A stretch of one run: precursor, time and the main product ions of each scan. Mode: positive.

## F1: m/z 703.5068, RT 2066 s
703.5131   100 / 341.3351   59 / 309.1915   35 / 701.5046   34 / 355.7961   27 / 312.2539   27 / 385.3621   23 / 684.5497   20 / 317.7005   17 / 649.5211   17 /
421.2362   17 / 336.7464   16 / 463.2470   16 / 336.2485   16 / 443.8381   15 / 298.1602   15 / 295.6874   14 / 377.7937   14 / 353.2133   14 / 695.4828   13 /
503.2910   13 / 700.5217   13 / 287.1920   13 / 254.1853   12 / 696.4539   12 / 679.4176   11 / 327.1971   11 / 465.2654   11

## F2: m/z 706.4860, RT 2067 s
312.2703   100 / 133.0874   90 / 704.5128   90 / 117.0889   86 / 704.0279   82 / 314.7509   76 / 421.2437   75 / 252.1645   70 / 377.2095   68 / 694.9872   64 /
701.3840   64 / 276.1678   63 / 513.3779   60 / 298.1649   59 / 657.3646   59 / 320.1815   58 / 333.7686   55 / 254.1454   52 / 385.3710   51 / 341.3418   48 /
309.2034   47 / 358.2892   47 / 402.2888   43 / 130.1582   41 / 371.2585   41 / 695.4752   41 / 296.2068   41 / 364.2129   41

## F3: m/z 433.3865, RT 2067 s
431.3250   100 / 327.1940   87 / 401.2454   83 / 420.3189   72 / 121.1116   70 / 331.1762   65 / 393.2995   58 / 292.1940   56 / 361.1839   55 / 262.1060   54 /
299.1754   51 / 278.1916   46 / 285.1516   43 / 284.2339   42 / 333.2195   42 / 408.3963   42 / 317.2194   41 / 391.3541   41 / 386.2615   39 / 431.1801   35 /
117.9654   33 / 415.4008   33 / 268.2892   32 / 291.1719   32 / 310.2632   28 / 290.1822   26 / 384.8074   26 / 412.7386   25

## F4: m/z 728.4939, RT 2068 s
708.5745   100 / 711.5520   83 / 726.4844   71 / 133.0805   68 / 725.5309   53 / 312.2509   50 / 117.0834   48 / 385.3691   45 / 262.2510   43 / 709.5948   39 /
280.1813   36 / 353.1979   32 / 725.9973   32 / 369.3744   31 / 546.5126   31 / 712.5603   31 / 317.6748   29 / 402.7963   28 / 723.3937   28 / 527.4167   27 /
718.0269   27 / 274.1775   26 / 341.3499   26 / 283.1802   26 / 397.2195   25 / 319.1563   25 / 513.3581   25 / 400.3319   24

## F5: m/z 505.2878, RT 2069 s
393.1621   100 / 449.2236   45 / 394.1672   21 / 281.0344   18 / 337.0963   8 / 395.1617   6 / 450.2245   6

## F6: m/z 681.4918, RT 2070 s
385.3600   100 / 133.0819   75 / 681.4819   67 / 341.3378   62 / 336.2563   61 / 333.7785   52 / 675.4501   45 / 254.1423   43 / 667.5413   39 / 679.4786   36 /
356.3018   32 / 333.2050   32 / 386.3760   31 / 672.9631   31 / 679.6529   29 / 353.2158   27 / 421.2553   25 / 371.2654   23 / 608.3792   23 / 342.3446   22 /
673.4787   22 / 117.0876   22 / 276.1701   21 / 527.3587   19 / 363.3165   19 / 287.1803   18 / 377.8033   18 / 623.5229   18

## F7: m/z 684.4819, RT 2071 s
341.3448   100 / 276.1530   67 / 669.5220   63 / 342.3528   61 / 667.5257   59 / 672.9877   56 / 117.0832   52 / 385.3669   49 / 681.9733   48 / 309.1932   48 /
421.2287   48 / 682.5565   48 / 358.2741   47 / 274.1778   44 / 380.2705   44 / 501.3393   43 / 283.1775   42 / 466.3666   40 / 550.3076   40 / 668.5463   38 /
485.2870   37 / 403.3703   37 / 318.2132   36 / 447.2808   36 / 313.2265   34 / 419.2141   34 / 611.3120   33 / 397.2318   32

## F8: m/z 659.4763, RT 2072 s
353.2078   100 / 336.2590   96 / 341.3411   88 / 327.1948   71 / 397.2437   71 / 385.3627   67 / 505.2918   67 / 657.4465   66 / 265.1540   65 / 314.2489   62 /
485.3430   61 / 650.9486   50 / 516.3367   49 / 421.2483   46 / 355.7922   46 / 397.3976   43 / 525.3201   43 / 303.7386   39 / 491.4251   39 / 309.1908   37 /
515.3561   37 / 133.0824   35 / 371.2240   35 / 126.0938   34 / 586.4441   33 / 629.4670   33 / 465.4835   32 / 546.3545   32

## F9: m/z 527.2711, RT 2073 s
527.2675   100 / 327.1969   18 / 524.5080   16 / 525.3799   15 / 507.2860   10 / 394.1581   9 / 395.1641   9 / 525.5316   8 / 396.1542   7 / 328.2090   6 /
451.2119   6 / 167.1339   6 / 102.1210   5 / 154.0926   5 / 508.2840   4 / 214.0555   4 / 223.8852   4 / 357.1678   4 / 450.2186   4 / 400.1911   4 /
411.2682   4 / 452.2428   4 / 510.4672   4 / 301.1479   4 / 130.1549   4 / 442.4264   3 / 513.3564   3 / 514.3477   3

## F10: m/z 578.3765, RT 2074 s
393.1580   100 / 576.5223   88 / 282.0423   54 / 449.2235   53 / 281.0465   40 / 394.1676   37 / 353.3052   35 / 323.1897   32 / 403.2412   32 / 345.2835   32 /
450.2400   32 / 576.3949   30 / 422.3622   29 / 505.2805   28 / 575.9044   28 / 289.1258   27 / 337.1074   27 / 496.2775   27 / 298.2503   27 / 451.1554   27 /
505.4557   27 / 355.4096   26 / 325.3537   24 / 320.2017   23 / 367.3484   19 / 423.3343   19 / 506.2798   19 / 559.0787   14

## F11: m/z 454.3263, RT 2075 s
454.3279   100 / 325.1768   58 / 308.1470   7 / 291.1851   6 / 326.1804   6 / 116.0516   4 / 292.1838   4 / 372.2542   3 / 122.0907   2

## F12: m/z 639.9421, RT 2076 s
341.3349   100 / 327.2006   45 / 276.1466   41 / 287.1480   40 / 623.4795   35 / 421.2329   31 / 378.2079   29 / 336.2511   28 / 117.0830   26 / 466.2743   26 /
377.2120   26 / 629.9444   26 / 111.0348   25 / 333.2701   25 / 465.2677   25 / 536.5767   25 / 463.2762   24 / 513.4279   23 / 265.1869   23 / 474.3102   23 /
591.3831   23 / 333.1784   22 / 385.4548   22 / 111.1482   22 / 130.1544   22 / 297.3325   22 / 386.3755   22 / 314.2437   21

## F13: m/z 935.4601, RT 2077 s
432.1856   100 / 431.1724   82 / 433.1764   37 / 502.7662   12 / 434.1706   11 / 293.2502   8 / 577.2214   7 / 908.4769   7 / 319.2415   6 / 393.1752   5

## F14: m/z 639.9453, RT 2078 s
465.2706   100 / 336.7484   89 / 399.2773   87 / 283.1776   80 / 89.0596   76 / 276.1591   74 / 341.3284   61 / 385.1589   57 / 613.3340   57 / 353.2292   56 /
624.5252   49 / 365.2674   47 / 331.1560   46 / 601.4366   46 / 596.0110   44 / 342.3233   43 / 484.2842   43 / 430.1903   42 / 636.7729   42 / 629.4356   41 /
133.0872   40 / 311.2901   39 / 623.4926   39 / 400.2269   38 / 455.3378   38 / 311.7505   36 / 314.2433   35 / 572.4354   35

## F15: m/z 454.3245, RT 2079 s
454.3279   100 / 325.1719   40 / 326.1789   18 / 372.2486   6 / 291.1806   4 / 452.4125   3 / 381.2381   3 / 96.0818   2 / 328.1798   2 / 398.2714   2 /
137.0731   2 / 293.1817   2 / 134.0941   2 / 110.0259   2 / 118.0636   2 / 148.0269   2 / 308.1248   2 / 369.3355   2 / 94.0611   2 / 96.9934   2 /
384.3489   2 / 267.1029   2 / 135.0502   2 / 147.0214   2

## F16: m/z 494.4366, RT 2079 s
478.4195   100 / 102.1184   80 / 492.4414   77 / 97.0962   62 / 413.0857   62 / 329.3062   60 / 298.2550   57 / 434.2905   51 / 283.1760   31 / 325.7779   28 /
388.8977   25 / 479.3735   20 / 491.7777   20 / 269.2084   18 / 479.9823   18 / 447.7827   15 / 85.0889   9

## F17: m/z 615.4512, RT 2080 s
415.2551   100 / 341.3373   94 / 295.6838   82 / 342.3400   73 / 613.3828   72 / 254.1500   69 / 469.3380   69 / 283.1746   60 / 432.1708   59 / 331.1790   58 /
419.2125   57 / 371.2299   53 / 385.3527   51 / 441.2993   50 / 557.4265   49 / 328.2191   47 / 523.2617   47 / 547.4656   46 / 200.0950   45 / 569.2910   44 /
439.2628   42 / 111.1104   41 / 416.2578   40 / 561.4832   40 / 117.0910   39 / 358.2589   39 / 464.2733   39 / 565.3840   39

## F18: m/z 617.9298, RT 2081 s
385.3580   100 / 615.4537   71 / 342.3355   61 / 377.2161   56 / 422.2567   51 / 133.0859   48 / 254.1393   47 / 617.9324   43 / 341.3297   43 / 353.2155   43 /
283.1699   41 / 397.2375   40 / 421.2332   38 / 571.4190   38 / 333.1927   37 / 483.2726   35 / 614.3394   35 / 613.3200   31 / 297.3261   29 / 354.2203   29 /
419.2243   27 / 431.1837   27 / 333.7667   27 / 400.3226   26 / 531.3568   26 / 375.1972   25 / 569.3172   25 / 264.1873   25

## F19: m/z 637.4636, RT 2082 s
130.1613   100 / 341.3354   88 / 623.4969   49 / 314.7448   43 / 385.3544   41 / 336.2455   39 / 617.3837   37 / 620.4504   29 / 486.3540   28 / 634.4556   28 /
527.4061   27 / 327.1929   26 / 635.5861   26 / 276.1526   26 / 117.0976   25 / 133.1009   25 / 310.2101   24 / 513.3796   24 / 365.0889   23 / 377.2275   23 /
378.2097   23 / 499.3230   23 / 394.3361   22 / 543.3766   22 / 441.2625   21 / 459.7854   21 / 471.1113   21 / 629.9565   21

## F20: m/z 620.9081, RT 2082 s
620.9028   100 / 431.1769   63 / 432.1792   43 / 377.2075   38 / 421.2350   34 / 341.3361   34 / 333.1923   31 / 618.4449   31 / 525.2735   27 / 429.2780   23 /
298.1686   22 / 286.7169   21 / 289.1545   17 / 601.4189   17 / 385.2075   17 / 105.0862   16 / 403.3177   16 / 569.3228   16 / 483.2868   16 / 335.1904   16 /
133.0822   16 / 573.3641   15 / 314.7466   15 / 465.4568   15 / 117.1014   15

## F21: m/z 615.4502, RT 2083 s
341.3450   100 / 613.3348   85 / 385.3693   84 / 419.2287   83 / 336.2665   52 / 342.3395   50 / 609.9268   42 / 613.5107   41 / 525.2826   40 / 353.2101   39 /
331.1610   39 / 469.3507   38 / 297.3033   34 / 309.1776   33 / 472.7736   32 / 311.2034   31 / 333.1921   31 / 385.2397   30 / 441.2997   30 / 591.3406   30 /
117.0871   29 / 377.2128   28 / 486.3493   27 / 467.3840   26

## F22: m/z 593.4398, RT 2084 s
341.3416   100 / 385.3776   92 / 377.1984   77 / 481.2753   69 / 591.4671   67 / 593.4376   67 / 297.3175   66 / 311.3051   60 / 276.1429   51 / 591.6019   49 /
579.4865   47 / 336.2747   47 / 333.1846   45 / 508.2787   44 / 590.5469   43 / 327.1844   42 / 299.3356   40 / 569.3165   40 / 345.2232   39 / 503.3109   39 /
131.0771   38 / 320.2897   38 / 333.7863   37 / 372.1539   36 / 463.2491   35 / 334.1758   35 / 133.0854   34 / 356.2922   34

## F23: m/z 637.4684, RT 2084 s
130.1579   100 / 635.4385   50 / 341.3458   46 / 377.2113   45 / 133.0823   40 / 353.2130   31 / 301.2756   30 / 385.3505   29 / 342.3381   28 / 573.3685   26 /
421.2366   25 / 131.1568   25 / 634.3974   25 / 265.1703   23 / 327.1979   23 / 635.5830   23 / 415.2411   22 / 623.4944   21 / 356.2936   20 / 297.3097   20 /
324.3194   19 / 254.1456   18 / 419.2230   18 / 301.1437   18 / 314.7323   18 / 323.2176   18 / 397.3728   17 / 472.3423   17

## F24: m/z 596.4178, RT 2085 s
341.3353   100 / 133.0821   72 / 596.4100   72 / 594.5883   71 / 421.2379   63 / 385.3698   55 / 377.2145   46 / 333.1764   44 / 336.7556   43 / 569.3129   43 /
328.3132   37 / 560.3753   35 / 349.1719   33 / 463.2690   33 / 579.4764   32 / 529.3598   29 / 419.2382   29 / 369.2238   28 / 311.2964   27 / 358.2837   27 /
527.3575   27 / 441.2797   26 / 373.2633   25 / 397.2436   25 / 429.2877   25

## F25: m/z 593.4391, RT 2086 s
341.3375   100 / 133.0889   37 / 333.1931   36 / 310.3028   32 / 421.2350   30 / 297.3140   28 / 579.4789   23 / 591.3812   23 / 342.3341   21 / 593.4325   21 /
450.2711   18 / 353.2055   17 / 298.1705   17 / 283.1693   16 / 311.2014   16 / 491.4188   16 / 386.3804   16 / 331.1840   15 / 564.3835   14

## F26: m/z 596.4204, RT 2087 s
341.3395   100 / 133.0849   92 / 419.2192   82 / 377.2235   67 / 461.7605   59 / 594.5658   56 / 469.3425   54 / 525.2920   48 / 463.2385   46 / 358.7651   45 /
421.2397   45 / 336.2580   44 / 569.3239   44 / 461.2597   44 / 514.3756   43 / 254.1290   43 / 287.1793   43 / 441.3117   39 / 551.3270   38 / 499.3594   38 /
277.1691   32 / 418.2078   32 / 587.4291   31 / 422.2354   30 / 425.2954   29 / 557.4203   29 / 387.3617   29

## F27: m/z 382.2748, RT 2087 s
382.2744   100 / 126.0345   20 / 380.3069   6 / 99.0225   5 / 101.0180   2 / 124.1165   1 / 372.7186   1 / 134.0685   1 / 368.2146   1 / 285.2106   1 /
111.0122   1 / 336.1747   1 / 362.3459   1 / 299.2527   1 / 316.1465   1 / 314.1787   1 / 339.3126   1 / 364.2215   1 / 363.4320   1

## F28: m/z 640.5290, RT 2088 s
640.5361   100 / 301.2688   27 / 359.3126   18 / 623.5237   5 / 638.5305   5 / 421.2354   4 / 302.2772   4 / 385.3504   4 / 133.0813   4 / 131.1064   4 /
302.1089   4 / 357.2903   3 / 336.7469   3 / 284.1602   3 / 383.7430   3 / 386.3293   3 / 415.2739   3 / 297.3219   3 / 309.1826   3 / 627.7547   3 /
615.9944   3 / 290.1628   3 / 378.2821   3 / 515.3498   3 / 89.0564   3 / 401.3156   3 / 529.3669   3 / 625.4931   3

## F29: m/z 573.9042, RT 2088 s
572.3638   100 / 341.3360   28 / 569.3101   17 / 421.2339   15 / 571.4694   12 / 377.2238   12 / 314.2353   12 / 336.2431   11 / 525.2863   11 / 309.1909   11 /
133.0991   10 / 542.3217   9 / 429.2660   9 / 427.2965   8 / 465.2772   8 / 372.2271   8 / 385.3664   8 / 439.2497   8 / 305.1470   7 / 378.2152   7 /
463.2334   7 / 341.1969   7 / 375.2101   7 / 513.3922   7 / 499.3559   6

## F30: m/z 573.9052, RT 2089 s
572.3765   100 / 377.2067   38 / 314.2376   22 / 333.1947   21 / 336.2540   20 / 571.3771   20 / 341.3377   20 / 463.2327   19 / 342.3488   19 / 89.0531   19 /
542.3106   18 / 569.3198   17 / 372.2356   16 / 265.1612   15 / 375.1999   15 / 427.3065   14 / 371.2445   14 / 515.3359   14 / 557.3970   14 / 297.3215   13 /
353.2138   13 / 517.4322   13 / 415.2741   13 / 428.2608   13 / 570.2961   12 / 289.1629   11 / 439.2756   11 / 525.3077   11

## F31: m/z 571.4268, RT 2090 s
341.3477   100 / 133.0863   82 / 283.1696   76 / 419.2215   62 / 371.2198   57 / 377.2304   54 / 439.2569   50 / 385.3679   48 / 333.1874   45 / 548.3332   45 /
292.2211   44 / 569.3582   43 / 265.2021   40 / 314.2467   40 / 298.3127   39 / 341.2040   38 / 309.1862   36 / 331.1852   34 / 516.3210   33 / 358.8265   32 /
397.2381   31 / 525.3016   29 / 513.4193   29 / 547.3436   29 / 391.1590   27 / 353.2249   27

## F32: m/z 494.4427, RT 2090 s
271.2633   100 / 492.4570   91 / 329.3024   79 / 285.2374   18 / 272.2602   17 / 330.3080   13 / 279.1879   12 / 271.1162   11 / 368.3193   11 / 101.0626   11 /
103.0832   10 / 111.1140   10 / 409.3318   10 / 295.2492   9 / 305.2051   9 / 343.2308   9 / 286.2477   8 / 477.3924   8 / 373.2462   8 / 395.0248   8 /
410.3711   8 / 287.2518   8 / 293.2018   8 / 307.1648   8 / 371.2399   8 / 102.1272   7 / 315.2150   7 / 339.1948   7

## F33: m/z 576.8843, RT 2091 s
576.8912   100 / 130.1602   24 / 377.2257   17 / 422.2461   17 / 569.3138   16 / 574.5379   15 / 371.2577   14 / 367.2076   13 / 391.3241   13 / 544.3345   12 /
571.2981   12 / 573.8676   11 / 254.1293   11 / 570.3072   11 / 276.1645   10 / 574.4072   10 / 375.2004   9 / 439.7430   9 / 318.7430   9 / 321.2145   9 /
376.1889   9 / 105.0653   9 / 378.2300   9 / 417.2342   9 / 316.1633   9 / 97.0557   9 / 421.2644   9 / 542.9750   9

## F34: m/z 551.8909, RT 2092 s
298.3358   100 / 343.3172   63 / 549.5112   56 / 547.3275   44 / 550.2974   42 / 285.2747   31 / 481.2635   28 / 540.3213   28 / 421.2333   26 / 117.0937   24 /
549.3668   24 / 341.3625   23 / 353.2257   23 / 443.2856   23 / 372.2452   22 / 297.3037   22 / 540.4824   21 / 485.3103   21 / 536.4474   20 / 548.4992   20 /
342.3349   19 / 525.2662   18 / 523.2729   18 / 459.2822   17 / 269.2836   17 / 371.2220   17 / 383.3104   17

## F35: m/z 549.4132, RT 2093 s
298.3372   100 / 546.4847   84 / 547.3544   84 / 525.2930   68 / 341.3375   66 / 133.0759   59 / 546.3928   56 / 299.3468   53 / 377.2251   52 / 283.1732   49 /
376.2749   48 / 401.2608   44 / 535.4316   41 / 421.2603   40 / 419.2340   37 / 513.3751   36 / 393.2349   36 / 520.3268   35 / 503.3220   34 / 343.3341   34 /
471.3371   33 / 385.3815   32 / 135.1049   31 / 459.2781   30 / 98.1057   30 / 543.3725   30 / 284.2290   29

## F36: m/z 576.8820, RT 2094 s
576.8849   100 / 298.3455   62 / 569.3136   61 / 377.2115   48 / 270.3217   45 / 574.4266   43 / 111.1142   43 / 501.3829   42 / 574.4962   40 / 472.3269   38 /
104.0756   37 / 297.3371   36 / 371.1734   35 / 328.1725   34 / 122.1106   34 / 523.2705   32 / 469.3627   31 / 539.4436   31 / 289.1400   31 / 371.2521   31 /
405.1263   31 / 416.2479   31 / 426.3522   31 / 527.4097   31 / 370.0976   30 / 376.2569   29 / 465.2781   28 / 527.2615   28

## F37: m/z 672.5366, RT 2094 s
529.3612   100 / 672.5388   88 / 403.2251   27 / 530.3754   21 / 656.4981   18 / 670.5084   14 / 485.3455   11 / 655.5032   11 / 335.2433   10 / 670.9477   10 /
291.2130   9 / 341.2502   8 / 614.3321   8 / 258.1888   8 / 469.3247   8 / 670.6970   8 / 107.0383   8 / 294.2019   8 / 457.2366   8 / 91.0499   7 /
387.2376   7 / 121.0606   7 / 265.1547   7 / 582.8605   7 / 284.2733   6 / 320.1457   6 / 130.1489   6 / 385.2412   6

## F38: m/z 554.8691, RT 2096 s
554.8640   100 / 552.5507   73 / 540.3353   32 / 500.3126   29 / 501.2979   28 / 385.2614   27 / 526.3032   22 / 377.1989   20 / 541.3414   20 / 283.1665   19 /
371.2269   19 / 375.2118   19 / 511.3136   18 / 551.6432   17 / 343.3243   16 / 484.2751   15 / 102.1208   14 / 525.2720   14 / 395.2413   13 / 546.7219   13 /
314.1632   13 / 552.8388   12 / 455.3499   12 / 276.1924   11 / 421.2460   11 / 447.7686   11 / 355.1906   11 / 459.7603   11

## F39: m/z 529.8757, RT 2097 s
377.2120   100 / 527.3915   100 / 525.2856   96 / 528.2623   94 / 487.3277   87 / 527.5444   72 / 117.0856   62 / 506.2025   58 / 510.3922   58 / 337.2245   55 /
375.1915   55 / 325.2561   54 / 326.2404   54 / 459.2919   54 / 134.0953   53 / 421.2495   53 / 133.0815   52 / 482.2705   52 / 294.2104   51 / 373.4441   51 /
110.9811   48 / 327.2784   48 / 457.3452   48 / 493.2721   48 / 320.2336   47 / 346.2830   47 / 515.2365   47 / 257.1230   46

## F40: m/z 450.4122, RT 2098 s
450.4065   100 / 448.3804   58 / 343.3118   43 / 285.2681   33 / 415.2465   19 / 411.3260   18 / 345.3171   17 / 269.2523   16 / 89.0545   16 / 128.0669   15 /
131.1225   14 / 313.2249   13 / 312.3292   13 / 352.2840   13 / 111.1120   12 / 405.3172   12 / 433.3950   12 / 434.3610   12 / 122.0579   11 / 278.1717   11 /
354.3026   10 / 319.2108   10 / 371.1679   10 / 393.2339   10 / 445.3847   10 / 283.2522   10 / 378.2943   10 / 284.2487   10

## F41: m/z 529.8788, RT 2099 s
130.1588   100 / 294.2236   66 / 527.4182   48 / 333.1913   45 / 463.2332   45 / 283.1725   36 / 481.2613   31 / 327.2108   30 / 375.2332   29 / 458.3736   29 /
164.1034   27 / 92.0634   25 / 525.2828   23 / 341.1696   23 / 290.0544   22 / 377.2154   22 / 443.2937   22 / 97.0915   22 / 455.3349   22 / 297.3193   21 /
421.2307   21 / 133.0833   21 / 281.2324   20 / 303.1659   20 / 368.1924   20 / 416.3121   20 / 395.2193   19 / 510.4090   19

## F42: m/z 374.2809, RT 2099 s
374.2860   100 / 119.0832   23 / 359.2517   11 / 358.2516   11 / 372.3600   10 / 91.0510   7 / 272.1518   5 / 262.1495   5 / 274.2389   5 / 343.2181   4 /
319.2191   4 / 120.0836   4 / 300.1837   4 / 351.1532   4 / 214.1770   3 / 276.1666   3 / 302.1574   3 / 354.3091   3 / 360.1759   3 / 108.0736   3 /
143.0789   3 / 138.0408   3 / 334.3117   3 / 328.2023   3 / 347.1918   3 / 95.0880   3 / 277.2252   3 / 287.1846   3

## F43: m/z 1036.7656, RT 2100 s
1036.7538   100 / 281.1877   9 / 546.1681   8 / 302.7040   8 / 383.3980   8 / 544.2800   8 / 117.1042   7 / 680.5146   7 / 773.5053   7 / 133.0776   7 /
283.0904   6 / 461.2614   6 / 788.0083   6 / 356.1090   6 / 228.1288   6 / 737.3729   5 / 1019.8015   5 / 851.7188   5 / 485.3507   4 / 332.7859   4 /
973.5994   4 / 1031.6589   4 / 877.6115   3 / 1029.6689   3 / 526.7973   3 / 783.0519   3 / 952.9342   3 / 473.0917   2

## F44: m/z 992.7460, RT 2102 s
975.7187   100 / 977.7039   64 / 660.4536   61 / 111.1102   59 / 883.6169   58 / 909.6029   56 / 773.6649   51 / 976.9894   51 / 976.6885   49 / 248.0375   47 /
786.0454   44 / 989.4040   42 / 724.2740   39 / 931.8732   37 / 870.6689   36 / 977.8579   34 / 517.3188   32 / 788.6876   32 / 837.9100   31 / 279.9456   29 /
989.1735   22 / 67.0941   20 / 305.7581   20 / 133.0837   17 / 765.8120   17 / 516.8192   14 / 504.5583   8 / 704.0774   8

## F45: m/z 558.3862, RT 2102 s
385.2680   100 / 327.1942   32 / 386.2667   31 / 540.3303   26 / 500.3033   23 / 312.1530   18 / 356.2195   17 / 354.2070   16 / 369.2370   15 / 556.4054   15 /
313.1690   14 / 355.2042   13 / 315.1730   12 / 542.3671   12 / 370.2356   12 / 387.2901   11 / 501.3182   11 / 541.3397   10 / 371.2258   10 / 555.4385   10 /
130.1584   9 / 301.1715   9 / 345.2277   9 / 289.1728   8 / 388.2818   7 / 502.3222   7 / 469.2414   7 / 470.2599   7

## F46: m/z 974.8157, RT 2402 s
430.9134   100 / 431.9143   26 / 432.9165   10 / 702.8563   6 / 566.8865   5

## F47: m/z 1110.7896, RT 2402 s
430.9136   100 / 838.8381   48 / 566.8912   28 / 702.8644   27 / 158.9681   9 / 431.9163   8 / 839.8464   6 / 974.8270   5 / 703.8610   4

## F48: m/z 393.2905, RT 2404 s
391.3407   100 / 391.2317   80 / 65.9442   67 / 353.2220   53 / 275.1586   52 / 301.1337   52 / 389.2496   47 / 98.0933   45 / 110.9105   40 / 113.0298   37 /
391.0541   35 / 377.2210   33 / 331.7773   25 / 149.0288   20 / 172.8213   20

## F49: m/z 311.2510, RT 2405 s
309.2244   100 / 128.1247   91 / 143.0693   82 / 290.8928   61 / 309.7074   32 / 308.9217   11

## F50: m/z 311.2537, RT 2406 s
311.2530   100 / 107.0822   17 / 293.0451   12 / 157.0758   12 / 309.2131   10 / 268.2581   6 / 309.7087   3

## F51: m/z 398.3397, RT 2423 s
315.0089   100 / 105.0635   80 / 308.9868   80 / 330.1691   78 / 270.0439   72 / 301.1487   65 / 376.9393   65 / 94.0208   61 / 307.1495   61 / 343.0994   56 /
357.1958   56 / 286.8125   54 / 356.0864   54 / 263.1855   48 / 312.0752   46 / 295.0302   44 / 363.2634   44 / 323.8926   39 / 339.2368   37 / 396.4512   31 /
308.0553   24 / 381.1029   24 / 328.0241   20 / 339.9528   20 / 375.9490   20 / 386.4478   19 / 374.0286   9

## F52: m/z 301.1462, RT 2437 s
270.0820   100 / 111.0739   76 / 109.0259   69 / 105.0628   68 / 285.2421   68 / 299.2640   59 / 121.0667   53 / 284.2592   51 / 289.8402   51 / 282.7371   34 /
202.0965   29 / 242.1980   27 / 298.3029   8

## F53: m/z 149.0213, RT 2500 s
128.5311   100 / 91.0543   47 / 133.4039   8

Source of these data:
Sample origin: Bacteria (unidentified marine isolate)
Acquired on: micrOTOF-Q II
Sample: extract: ethyl acetate; insecticidal activity class: C; medium: A1 liquid medium; material: bacterial culture extract; method: C18 reverse phase, ESI positive, micrOTOF-Q II
Study: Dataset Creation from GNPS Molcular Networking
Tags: Marine, Bacteria
Accession: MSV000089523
